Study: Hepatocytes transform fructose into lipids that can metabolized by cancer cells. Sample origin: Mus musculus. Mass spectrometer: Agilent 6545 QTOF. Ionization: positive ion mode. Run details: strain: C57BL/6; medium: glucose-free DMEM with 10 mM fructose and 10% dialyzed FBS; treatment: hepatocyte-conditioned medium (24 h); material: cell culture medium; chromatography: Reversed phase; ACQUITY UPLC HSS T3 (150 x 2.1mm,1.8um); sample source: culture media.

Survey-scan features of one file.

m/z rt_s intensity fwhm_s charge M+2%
384.8 76 3.0e3 4 1 -
485.4 77 2.8e3 3 1 -
385.3 77 1.4e3 4 - -
768.5 77 6.0e2 3 - -
1171.3 77 1.4e3 4 1 -
973.3 78 2.6e3 4 1 19
1149.3 78 2.4e3 4 1 18
995.3 78 1.1e3 5 - -
346.1 78 6.1e2 2 - -
990.4 79 2.8e3 4 1 16
192.1 79 1.2e3 1 - -
258.1 79 2.1e4 4 1 -
166.1 79 1.7e3 4 - -
184.1 79 1.6e3 4 - -
202.2 80 5.0e3 2 1 -
159.1 80 3.2e3 4 1 -
203.1 80 1.9e3 2 - -
175.1 80 9.1e2 2 - -
402.1 80 6.4e2 4 - -
175.1 80 4.0e3 2 - -
192.2 80 4.0e3 1 1 -
176.1 80 3.2e3 3 - -
165.1 80 2.6e3 3 - -
185.1 80 1.7e3 2 - -
242.9 80 1.0e3 3 - -
153.1 80 8.7e2 4 - -
151.1 80 8.4e2 5 - -
171.1 80 7.9e2 2 - -
150.1 80 6.8e2 6 - -
196.1 80 6.0e2 5 - -
316.2 81 5.2e3 2 - -
182.1 81 1.4e3 4 - -
188.1 81 1.4e3 3 - -
154.1 81 1.4e3 4 - -
169.1 81 1.4e3 3 - -
315.1 81 9.9e2 4 - -
302.2 81 8.0e2 3 - -
265.0 81 7.1e2 5 - -
203.1 81 1.4e4 3 1 4
349.2 81 1.3e3 2 - -
169.1 81 1.2e3 3 - -
283.2 81 1.2e3 3 - -
155.1 81 9.8e2 3 - -
152.1 81 9.1e2 5 - -
196.1 81 8.7e2 2 - -
181.2 81 7.9e2 3 - -
179.1 81 7.6e2 2 - -
169.1 81 6.3e2 4 - -
166.1 82 6.5e3 5 1 10
192.2 82 5.2e3 2 1 11
191.1 82 2.7e3 3 - -
176.1 82 2.1e3 2 - -
174.1 82 1.8e3 4 - -
153.1 82 1.7e3 5 - -
154.1 82 1.5e3 6 - -
151.1 82 1.1e3 5 - -
167.1 82 1.1e3 5 - -
182.1 82 7.2e2 5 - -
242.1 82 7.2e2 2 - -
275.1 82 2.2e3 4 1 -
180.1 82 1.9e3 3 - -
344.2 82 1.6e3 3 - -
319.1 82 1.2e3 5 - -
564.4 82 1.0e3 7 - -
162.1 82 1.0e3 3 - -
371.2 82 9.4e2 3 - -
165.1 82 9.3e2 5 - -
183.1 82 8.2e2 3 - -
164.1 82 7.7e2 6 - -
608.4 82 7.3e2 6 - -
160.1 82 7.0e2 3 - -
174.1 82 6.3e2 5 - -
217.0 83 1.7e3 4 1 -
363.2 83 9.5e2 3 - -
265.1 83 7.4e2 4 - -
280.1 83 8.2e3 2 1 -
231.1 83 2.6e3 6 1 -
253.1 83 1.6e3 2 - -
175.1 83 1.6e3 2 - -
221.0 83 1.5e3 2 - -
214.1 83 1.5e3 2 1 -
197.1 83 1.2e3 3 - -
219.1 83 1.2e3 2 - -
297.1 83 1.1e3 2 - -
422.1 83 6.0e2 4 - -
183.2 83 5.9e2 4 - -
191.0 84 2.3e3 3 - -
327.2 84 2.1e3 4 - -
164.0 84 1.9e3 3 - -
180.1 84 1.3e3 3 - -
226.0 84 1.3e3 3 - -
155.2 84 9.2e2 5 - -
162.1 85 4.5e3 4 1 -
203.1 85 4.3e3 2 - -
481.3 85 2.3e3 5 1 -
520.3 85 1.5e3 7 - -
194.0 85 1.0e3 4 - -
183.1 85 8.8e2 4 - -
383.1 85 7.1e2 4 - -
425.2 85 6.4e2 6 - -
150.1 85 6.2e2 6 - -
363.2 85 6.0e2 3 - -
393.2 85 5.1e3 5 1 -
437.2 85 3.2e3 5 1 -
227.0 85 2.4e3 3 - -
476.3 85 2.1e3 7 - -
525.3 85 1.3e3 5 1 -
200.0 85 1.1e3 4 - -
219.1 85 9.0e2 5 - -
235.2 85 8.4e2 5 - -
298.0 85 8.2e2 3 - -
569.3 85 7.6e2 5 - -
346.0 85 7.1e2 3 - -
220.1 85 6.9e2 5 - -
379.2 85 6.6e2 5 - -
176.1 86 1.5e4 4 1 -
312.0 86 2.1e3 3 - -
167.1 86 1.9e3 8 - -
397.1 86 9.9e2 3 - -
195.2 86 9.2e2 6 - -
363.2 86 6.2e2 3 - -
349.2 86 7.9e3 5 1 -
210.1 86 4.3e3 4 1 -
388.3 86 4.2e3 7 1 -
432.3 86 3.1e3 7 1 -
384.8 86 1.4e3 3 - -
274.1 86 1.2e3 7 - -
335.2 86 1.0e3 4 - -
230.1 86 9.0e2 6 - -
271.0 86 8.7e2 4 - -
319.2 86 6.2e2 5 - -
356.1 86 6.1e2 2 - -
305.2 87 1.3e4 4 1 -
316.2 87 1.0e4 3 1 7
344.2 87 4.4e3 5 1 -
327.2 87 4.1e3 4 1 14
371.2 87 1.6e3 5 - -
216.1 87 7.6e2 4 - -
261.1 87 1.4e4 3 1 11
217.1 87 1.3e4 3 1 3
283.2 87 6.3e3 4 1 -
239.1 87 4.0e3 3 1 -
300.2 87 1.4e3 3 - -
245.1 87 1.3e3 4 - -
190.1 87 1.1e3 3 - -
177.1 87 1.0e3 2 - -
291.1 87 8.1e2 6 - -
409.2 87 7.9e2 3 - -
453.2 87 7.5e2 2 - -
415.3 87 6.7e2 7 - -
152.1 88 2.8e4 3 1 -
170.1 88 1.7e4 3 1 2
173.1 88 1.8e3 3 - -
195.1 88 1.5e3 4 - -
365.2 88 1.2e3 4 - -
321.1 88 1.2e3 4 - -
277.1 88 1.1e3 4 - -
264.9 89 6.4e2 7 - -
245.1 91 6.0e2 7 - -
236.2 91 6.3e2 5 - -
289.2 92 7.2e2 6 - -
513.4 92 1.0e3 4 1 -
462.8 92 6.0e2 9 - -
599.4 93 9.4e3 3 1 7
882.6 93 1.6e3 4 1 25
526.4 94 6.0e3 4 1 -
156.1 94 2.7e3 6 1 -
165.1 94 1.6e3 6 - -
1051.7 94 6.2e2 3 1 -
526.9 94 3.7e3 4 1 -
441.8 94 3.6e3 4 1 -
351.2 94 1.3e3 3 - -
215.1 94 1.2e3 8 - -
351.6 94 6.6e2 4 - -
442.3 95 2.3e3 4 - -
405.1 95 2.0e3 4 1 21
242.9 95 9.0e2 16 - -
389.1 96 1.4e3 6 1 -
468.3 96 6.1e2 6 - -
202.0 97 6.1e2 6 - -
160.0 97 7.5e3 5 1 6
454.2 97 7.6e2 5 - -
232.1 97 6.6e2 6 - -
367.1 98 8.1e4 5 1 4
309.1 98 7.8e2 5 - -
335.1 98 1.0e4 5 1 -
217.1 98 1.8e3 6 - -
208.1 98 1.2e3 5 - -
220.0 98 9.6e2 5 - -
616.8 98 8.0e2 20 - -
638.8 98 6.2e2 21 - -
430.2 99 2.3e3 7 - -
273.2 99 1.2e3 7 - -
203.1 99 1.1e3 4 - -
440.9 99 8.7e2 18 - -
211.1 99 6.3e2 8 - -
296.2 100 9.6e2 6 - -
192.1 102 1.6e3 8 - -
220.1 103 8.7e2 4 - -
334.3 103 6.5e2 7 - -
